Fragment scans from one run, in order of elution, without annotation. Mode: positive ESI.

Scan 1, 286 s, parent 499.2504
{121.0617, 11}
{123.0398, 25}
{123.0790, 18}
{123.1138, 8}
{181.0813, 8}
{209.0768, 8}
{221.1212, 9}
{236.1482, 100}
{237.1076, 21}
{237.1513, 29}
{281.1276, 8}
{496.3631, 22}
{497.3710, 13}
{499.2549, 9}

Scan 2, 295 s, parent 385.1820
{95.0484, 6}
{99.0457, 5}
{101.0559, 5}
{119.0836, 5}
{121.0605, 12}
{123.0397, 9}
{123.0783, 11}
{123.1140, 6}
{139.0736, 8}
{181.0800, 5}
{183.0626, 8}
{219.0643, 100}
{220.0674, 12}
{255.1194, 15}

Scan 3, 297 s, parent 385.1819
{99.0431, 6}
{121.0603, 10}
{123.0407, 7}
{123.0789, 20}
{135.0801, 12}
{137.0551, 8}
{137.0936, 9}
{139.0711, 7}
{183.0626, 9}
{191.0690, 14}
{219.0628, 100}
{220.0677, 17}
{255.1203, 16}
{256.1206, 9}

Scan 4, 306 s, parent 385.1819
{97.0633, 13}
{119.0835, 8}
{121.0624, 21}
{123.0405, 20}
{123.0798, 26}
{137.0551, 9}
{139.0707, 10}
{191.0698, 15}
{209.0769, 9}
{219.0637, 100}
{220.0689, 15}
{237.1067, 7}
{253.1045, 7}
{255.1198, 21}

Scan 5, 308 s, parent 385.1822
{97.0653, 7}
{121.0619, 9}
{123.0392, 21}
{123.0782, 19}
{125.0586, 9}
{179.0670, 8}
{179.1059, 8}
{183.0613, 8}
{191.0689, 12}
{209.0739, 7}
{219.0637, 100}
{220.0632, 9}
{223.0942, 6}
{255.1160, 20}

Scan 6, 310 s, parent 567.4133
{84.0805, 16}
{123.0401, 5}
{137.0560, 5}
{181.0842, 5}
{209.0754, 5}
{237.1054, 4}
{266.2471, 38}
{267.2503, 14}
{283.1185, 3}
{294.2421, 100}
{295.2455, 20}
{393.3115, 26}
{394.3190, 5}
{478.3663, 4}

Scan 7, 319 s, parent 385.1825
{97.0642, 14}
{121.0616, 25}
{123.0410, 12}
{123.0804, 16}
{137.0954, 10}
{138.0632, 11}
{139.0748, 13}
{165.0528, 10}
{181.0825, 14}
{183.0602, 14}
{191.0647, 10}
{197.0776, 11}
{219.0654, 100}
{255.1197, 19}

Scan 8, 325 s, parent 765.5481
{123.0407, 10}
{157.0938, 8}
{179.0652, 7}
{195.0979, 10}
{266.2415, 8}
{280.2252, 42}
{294.2426, 65}
{295.2470, 18}
{379.2963, 100}
{380.2995, 28}
{436.3592, 14}
{464.3479, 33}
{535.3846, 18}
{648.4691, 10}

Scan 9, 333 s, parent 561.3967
{99.0417, 7}
{113.0594, 7}
{121.0609, 7}
{123.0402, 22}
{123.0809, 17}
{137.0579, 8}
{138.0647, 11}
{181.0785, 8}
{197.0768, 9}
{209.0784, 11}
{225.0719, 7}
{249.1084, 9}
{253.1003, 8}
{561.3935, 100}

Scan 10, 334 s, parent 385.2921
{107.0834, 1}
{109.0634, 2}
{121.0591, 3}
{123.0395, 4}
{123.0821, 2}
{139.1092, 1}
{179.1014, 2}
{181.0826, 1}
{183.0626, 2}
{197.0803, 1}
{209.0746, 1}
{219.0630, 15}
{255.1179, 5}
{385.2920, 100}

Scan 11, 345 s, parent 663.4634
{123.0403, 16}
{181.0838, 5}
{195.0991, 9}
{197.0800, 5}
{209.1162, 4}
{221.1161, 6}
{223.0881, 5}
{237.1095, 8}
{255.1178, 6}
{297.1320, 6}
{329.1615, 4}
{341.1527, 5}
{403.1968, 5}
{663.4666, 100}

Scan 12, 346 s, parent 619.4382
{123.0419, 7}
{123.0788, 4}
{169.0840, 4}
{197.0793, 8}
{209.0787, 4}
{279.1180, 4}
{283.1169, 4}
{313.1644, 6}
{329.1577, 5}
{393.9724, 6}
{477.9889, 8}
{540.0048, 20}
{558.0165, 7}
{619.4398, 100}

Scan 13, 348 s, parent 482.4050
{109.1000, 36}
{123.0415, 57}
{123.0792, 69}
{133.0836, 100}
{179.0666, 45}
{181.0822, 82}
{223.0927, 52}
{237.1102, 77}
{251.1246, 65}
{253.1019, 36}
{253.1382, 40}
{267.1165, 34}
{295.1473, 56}
{351.1764, 36}

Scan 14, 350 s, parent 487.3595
{97.0630, 4}
{113.0568, 3}
{119.0839, 3}
{123.0386, 11}
{123.0780, 6}
{135.0773, 4}
{137.0564, 3}
{139.0735, 5}
{191.1015, 3}
{195.0990, 3}
{197.0768, 5}
{209.0798, 9}
{255.1175, 4}
{487.3597, 100}

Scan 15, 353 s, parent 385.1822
{123.0405, 28}
{123.0780, 40}
{125.0171, 11}
{137.0962, 15}
{139.0736, 9}
{179.0684, 16}
{181.0848, 11}
{183.0620, 28}
{197.0785, 17}
{209.0770, 12}
{219.0640, 100}
{223.0930, 15}
{237.1098, 10}
{255.1160, 37}

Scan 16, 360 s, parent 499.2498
{123.0408, 100}
{123.0782, 62}
{137.0924, 42}
{181.0819, 53}
{197.0764, 39}
{209.0765, 40}
{221.1120, 41}
{223.0919, 38}
{237.1098, 48}
{251.1263, 46}
{255.1198, 39}
{293.1760, 32}
{295.1513, 38}
{497.2751, 34}

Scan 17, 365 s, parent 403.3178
{97.0653, 7}
{121.0996, 9}
{123.0790, 18}
{137.0529, 8}
{139.0737, 8}
{151.0760, 7}
{169.0869, 7}
{197.0772, 8}
{237.1028, 6}
{255.1231, 9}
{271.1183, 7}
{329.1590, 7}
{401.2997, 8}
{403.3188, 100}

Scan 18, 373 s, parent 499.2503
{123.0400, 100}
{123.0787, 26}
{139.0712, 19}
{163.0697, 18}
{181.0825, 49}
{193.0827, 42}
{195.0983, 37}
{209.0762, 25}
{237.1096, 24}
{255.1188, 39}
{295.1502, 26}
{309.1640, 28}
{369.1893, 20}
{497.2554, 19}

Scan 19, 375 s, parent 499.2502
{123.0388, 75}
{123.0763, 62}
{137.0543, 75}
{165.0504, 55}
{179.0655, 54}
{181.0815, 88}
{193.0814, 57}
{195.0980, 98}
{197.0770, 54}
{209.0760, 92}
{223.0928, 70}
{237.1081, 90}
{251.1264, 66}
{255.1190, 100}

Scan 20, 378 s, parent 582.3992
{169.0475, 23}
{202.1213, 14}
{204.1378, 27}
{230.1167, 87}
{232.1318, 100}
{248.1265, 19}
{258.1119, 18}
{260.1266, 20}
{276.1212, 82}
{277.1252, 16}
{294.1334, 33}
{302.1032, 15}
{304.1174, 40}
{322.1276, 52}

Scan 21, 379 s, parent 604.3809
{123.0393, 6}
{123.0823, 2}
{137.0568, 4}
{181.0823, 2}
{195.0978, 3}
{209.0770, 3}
{255.1216, 3}
{267.1206, 3}
{329.1585, 6}
{546.3033, 12}
{547.3043, 3}
{548.3188, 7}
{602.3659, 100}
{604.3800, 64}

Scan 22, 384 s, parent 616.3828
{123.0401, 8}
{137.0549, 5}
{179.0679, 4}
{181.0829, 7}
{183.0607, 4}
{195.0952, 4}
{209.0784, 4}
{255.1200, 4}
{311.1460, 6}
{329.1566, 8}
{341.1549, 4}
{560.3190, 9}
{562.3361, 6}
{616.3826, 100}

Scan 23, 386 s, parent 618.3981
{123.0406, 33}
{137.0553, 22}
{181.0836, 19}
{193.0822, 20}
{195.1005, 23}
{197.0760, 23}
{255.1190, 38}
{313.1613, 24}
{329.1582, 31}
{540.0068, 36}
{615.4562, 28}
{616.3829, 78}
{616.4555, 24}
{618.4025, 100}

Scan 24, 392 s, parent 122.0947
{79.0527, 16}
{81.0684, 8}
{92.0477, 4}
{105.0439, 7}
{106.0644, 27}
{107.0713, 35}
{120.0789, 11}
{122.0949, 100}

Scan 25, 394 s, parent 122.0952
{77.0368, 6}
{79.0533, 7}
{95.0473, 3}
{105.0439, 7}
{106.0639, 11}
{107.0673, 8}
{120.0809, 6}
{122.0953, 100}

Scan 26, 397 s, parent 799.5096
{123.0380, 12}
{137.0561, 13}
{184.0721, 8}
{197.0758, 10}
{209.0783, 10}
{237.1114, 9}
{253.1010, 9}
{255.1202, 8}
{295.1534, 8}
{407.2414, 45}
{488.3012, 49}
{489.2978, 12}
{663.4047, 14}
{799.5118, 100}

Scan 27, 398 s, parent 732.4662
{602.3311, 1}
{620.3449, 1}
{674.3867, 1}
{676.4025, 6}
{677.4061, 2}
{730.4525, 11}
{732.4664, 100}

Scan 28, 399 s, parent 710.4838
{123.0394, 41}
{256.1319, 29}
{284.1270, 96}
{285.1300, 35}
{286.1428, 53}
{302.1383, 84}
{330.1335, 100}
{348.1432, 64}
{358.2025, 30}
{374.1236, 34}
{376.1371, 99}
{386.1938, 54}
{394.1498, 29}
{404.2081, 38}

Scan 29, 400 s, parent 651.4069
{123.0396, 3}
{181.0818, 5}
{193.0826, 2}
{223.0912, 3}
{237.1098, 2}
{251.1236, 2}
{279.1541, 5}
{353.1571, 2}
{365.1958, 2}
{593.3271, 3}
{595.3451, 6}
{596.3497, 3}
{649.3920, 41}
{651.4082, 100}

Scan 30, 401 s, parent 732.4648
{123.0393, 7}
{137.0552, 5}
{181.0817, 6}
{195.0987, 5}
{197.0766, 5}
{223.0916, 4}
{237.1066, 5}
{253.1049, 4}
{255.1219, 5}
{369.1864, 5}
{674.3823, 8}
{676.3993, 6}
{730.4489, 91}
{732.4639, 100}

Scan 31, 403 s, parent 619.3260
{123.0403, 28}
{181.0837, 11}
{195.0972, 13}
{197.0777, 18}
{209.0782, 12}
{211.0910, 12}
{313.1062, 20}
{329.1572, 18}
{341.1008, 100}
{342.1036, 19}
{343.1178, 16}
{540.0081, 12}
{617.4595, 14}
{619.3262, 27}

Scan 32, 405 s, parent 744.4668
{123.0397, 9}
{137.0560, 7}
{181.0842, 4}
{195.0962, 4}
{197.0779, 8}
{209.0767, 5}
{237.1088, 4}
{255.1225, 4}
{329.1575, 5}
{369.1862, 4}
{385.1859, 5}
{688.4043, 6}
{690.4211, 6}
{744.4656, 100}

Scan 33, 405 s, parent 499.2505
{123.0401, 100}
{179.0669, 33}
{181.0821, 86}
{193.0821, 54}
{195.0982, 68}
{197.0768, 43}
{209.0789, 47}
{223.0946, 40}
{237.1084, 63}
{239.0867, 29}
{251.1234, 30}
{255.1197, 47}
{295.1499, 42}
{369.1886, 29}

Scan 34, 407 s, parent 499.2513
{121.0615, 30}
{123.0400, 100}
{137.0555, 35}
{181.0819, 59}
{193.0823, 31}
{195.0979, 35}
{197.0777, 34}
{209.0766, 37}
{223.0926, 33}
{235.1290, 38}
{237.1068, 38}
{251.1241, 29}
{253.1055, 30}
{255.1170, 41}

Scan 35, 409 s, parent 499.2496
{121.0609, 40}
{123.0396, 100}
{137.0566, 65}
{181.0829, 84}
{195.0980, 41}
{197.0773, 37}
{209.0757, 55}
{221.1129, 31}
{223.0924, 31}
{237.1096, 78}
{251.1222, 33}
{253.1018, 33}
{255.1208, 65}
{369.1849, 33}

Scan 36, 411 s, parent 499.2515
{121.0620, 38}
{123.0399, 100}
{137.0563, 40}
{179.1039, 50}
{181.0818, 67}
{193.0837, 65}
{197.0753, 54}
{209.0775, 46}
{237.1086, 46}
{253.1046, 45}
{255.1181, 55}
{267.1174, 35}
{309.1693, 41}
{499.2576, 34}

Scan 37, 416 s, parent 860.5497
{123.0399, 1}
{181.0804, 1}
{267.1190, 1}
{459.2214, 1}
{804.4860, 3}
{805.4890, 1}
{858.5334, 9}
{860.5497, 100}

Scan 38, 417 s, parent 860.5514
{123.0402, 1}
{137.0557, 1}
{195.0962, 1}
{209.0756, 1}
{223.0935, 1}
{804.4851, 3}
{805.4869, 1}
{858.5341, 12}
{860.5510, 100}

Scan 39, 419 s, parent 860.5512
{123.0394, 4}
{137.0560, 4}
{195.0965, 2}
{197.0763, 2}
{209.0769, 3}
{223.0902, 3}
{255.1182, 3}
{267.1175, 3}
{459.2182, 2}
{802.4680, 4}
{804.4900, 3}
{858.4348, 2}
{858.5361, 59}
{860.5520, 100}

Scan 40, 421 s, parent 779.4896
{123.0398, 3}
{137.0551, 3}
{184.0715, 2}
{195.0964, 3}
{197.0759, 3}
{237.1073, 3}
{255.1207, 3}
{271.1193, 2}
{403.1964, 3}
{721.4132, 5}
{722.4198, 3}
{723.4286, 4}
{777.4758, 100}
{779.4900, 94}

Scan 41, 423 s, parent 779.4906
{123.0403, 4}
{137.0538, 4}
{181.0817, 4}
{184.0709, 5}
{195.0968, 3}
{209.0755, 3}
{223.0928, 3}
{251.1245, 4}
{255.1209, 4}
{329.1558, 3}
{403.1929, 3}
{723.4275, 5}
{777.4760, 16}
{779.4917, 100}

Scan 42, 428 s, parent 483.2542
{123.0399, 100}
{137.0562, 44}
{164.0784, 27}
{179.0661, 36}
{179.1051, 36}
{181.0829, 53}
{195.0985, 46}
{209.0773, 58}
{223.0924, 32}
{237.1091, 61}
{293.1341, 27}
{295.1515, 32}
{351.1792, 29}
{481.2497, 32}

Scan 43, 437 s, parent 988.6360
{123.0394, 1}
{195.0957, 2}
{197.0784, 1}
{209.0744, 2}
{237.1077, 1}
{253.1018, 2}
{255.1177, 1}
{293.1342, 1}
{455.2179, 1}
{535.2645, 1}
{541.2969, 1}
{932.5636, 2}
{986.6179, 19}
{988.6348, 100}

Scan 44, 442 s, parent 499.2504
{123.0403, 100}
{137.0564, 74}
{179.0676, 42}
{181.0813, 91}
{193.0820, 50}
{195.0984, 50}
{197.0775, 53}
{209.0768, 33}
{223.0941, 49}
{237.1082, 73}
{251.1266, 58}
{255.1178, 63}
{293.1718, 34}
{295.1499, 66}

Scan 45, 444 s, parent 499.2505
{123.0398, 100}
{137.0570, 33}
{179.0669, 33}
{181.0819, 65}
{193.0814, 34}
{195.0988, 39}
{197.0790, 32}
{209.0789, 34}
{237.1104, 36}
{251.1233, 32}
{253.1037, 39}
{255.1209, 53}
{267.1206, 38}
{295.1508, 30}

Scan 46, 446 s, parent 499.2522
{123.0404, 100}
{137.0560, 57}
{179.0659, 31}
{179.1023, 27}
{181.0826, 87}
{195.0980, 47}
{209.0751, 33}
{223.0928, 28}
{235.1299, 27}
{237.1091, 54}
{251.0881, 30}
{251.1233, 32}
{255.1224, 42}
{295.1518, 41}

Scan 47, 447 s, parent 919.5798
{123.0409, 1}
{137.0562, 1}
{181.0829, 1}
{193.0838, 1}
{197.0788, 1}
{209.0764, 1}
{237.1100, 1}
{255.1198, 1}
{443.2312, 1}
{473.2354, 1}
{485.2635, 1}
{863.5193, 3}
{864.5107, 1}
{919.5797, 100}

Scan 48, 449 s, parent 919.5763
{123.0392, 3}
{137.0551, 2}
{181.0827, 2}
{209.0761, 1}
{235.1271, 1}
{253.1040, 1}
{253.1385, 1}
{255.1192, 1}
{267.1178, 1}
{283.1159, 1}
{367.1700, 1}
{425.2138, 1}
{863.5170, 3}
{919.5762, 100}

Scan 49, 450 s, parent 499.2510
{123.0399, 87}
{137.0566, 48}
{179.0666, 39}
{181.0828, 100}
{193.0815, 32}
{195.0979, 52}
{223.0937, 64}
{235.1313, 39}
{237.1090, 53}
{251.1256, 36}
{253.1006, 47}
{255.1206, 68}
{295.1506, 40}
{309.1277, 39}

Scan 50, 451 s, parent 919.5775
{123.0417, 4}
{137.0553, 3}
{195.0982, 3}
{197.0764, 3}
{223.0932, 3}
{237.1089, 4}
{251.1229, 3}
{255.1197, 2}
{267.1190, 2}
{415.1957, 2}
{485.2429, 2}
{499.2564, 2}
{863.5154, 3}
{919.5771, 100}

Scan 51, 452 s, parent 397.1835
{121.0616, 45}
{123.0410, 54}
{179.0655, 28}
{181.0807, 36}
{183.0607, 32}
{193.0821, 57}
{195.0984, 36}
{197.0784, 30}
{207.0962, 48}
{209.0773, 100}
{223.0931, 29}
{237.1113, 35}
{251.1290, 32}
{267.1198, 43}

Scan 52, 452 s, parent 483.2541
{123.0411, 100}
{137.0549, 42}
{179.0670, 55}
{181.0832, 56}
{193.0834, 35}
{195.0985, 51}
{209.0780, 62}
{221.1135, 47}
{223.0930, 57}
{235.1299, 50}
{237.1085, 58}
{277.1415, 34}
{295.1500, 37}
{483.2566, 31}

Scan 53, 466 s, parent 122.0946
{66.0462, 3}
{79.0531, 14}
{80.0525, 5}
{81.0689, 12}
{92.0481, 3}
{105.0425, 6}
{106.0639, 52}
{107.0714, 29}
{108.0733, 4}
{120.0801, 14}
{122.0948, 100}

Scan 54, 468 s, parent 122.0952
{77.0374, 10}
{79.0535, 17}
{80.0560, 2}
{91.0534, 2}
{96.0486, 2}
{105.0427, 8}
{106.0637, 20}
{107.0712, 16}
{108.0753, 4}
{120.0789, 12}
{122.0952, 100}

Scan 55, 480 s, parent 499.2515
{123.0401, 100}
{137.0558, 36}
{163.0700, 23}
{179.1031, 30}
{181.0824, 73}
{193.0839, 25}
{195.0970, 31}
{197.0767, 30}
{223.0931, 36}
{235.1280, 25}
{237.1078, 61}
{255.1207, 50}
{295.1505, 31}
{497.2697, 26}

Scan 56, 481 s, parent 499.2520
{123.0394, 100}
{137.0557, 42}
{179.0680, 32}
{179.1036, 25}
{181.0816, 70}
{195.0970, 49}
{197.0781, 37}
{209.0775, 44}
{223.0918, 27}
{237.1081, 46}
{253.1071, 31}
{255.1218, 31}
{295.1511, 28}
{309.1637, 26}

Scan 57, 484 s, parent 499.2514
{121.0607, 43}
{123.0409, 100}
{137.0557, 70}
{179.1028, 40}
{181.0818, 83}
{195.0970, 36}
{197.0775, 42}
{209.0777, 50}
{223.0924, 47}
{235.1279, 42}
{237.1077, 60}
{251.1259, 39}
{253.1421, 34}
{295.1501, 60}

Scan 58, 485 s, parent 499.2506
{123.0411, 100}
{137.0562, 38}
{179.0669, 45}
{181.0815, 62}
{195.0979, 45}
{197.0785, 38}
{209.0797, 59}
{223.0932, 35}
{235.1269, 37}
{237.1092, 71}
{251.1212, 49}
{255.1186, 71}
{295.1515, 35}
{499.2556, 34}

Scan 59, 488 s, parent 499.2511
{123.0412, 99}
{137.0564, 40}
{179.0675, 32}
{181.0820, 100}
{195.1005, 44}
{197.0784, 41}
{209.0766, 37}
{223.0929, 29}
{237.1070, 62}
{251.1224, 45}
{253.1041, 35}
{255.1194, 36}
{267.1188, 29}
{295.1518, 39}

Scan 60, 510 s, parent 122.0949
{77.0361, 5}
{79.0526, 19}
{95.0479, 5}
{105.0421, 9}
{106.0631, 36}
{107.0713, 24}
{108.0743, 5}
{120.0787, 10}
{122.0945, 100}

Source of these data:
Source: Myrmecridium schulzeri
Instrument: impact HD
Preparation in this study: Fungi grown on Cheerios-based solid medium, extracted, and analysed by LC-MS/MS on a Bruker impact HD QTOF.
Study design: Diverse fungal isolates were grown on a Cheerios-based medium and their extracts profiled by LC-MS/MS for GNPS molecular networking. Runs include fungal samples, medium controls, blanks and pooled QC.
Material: fungal culture extract
Medium: Cheerios-based medium
Data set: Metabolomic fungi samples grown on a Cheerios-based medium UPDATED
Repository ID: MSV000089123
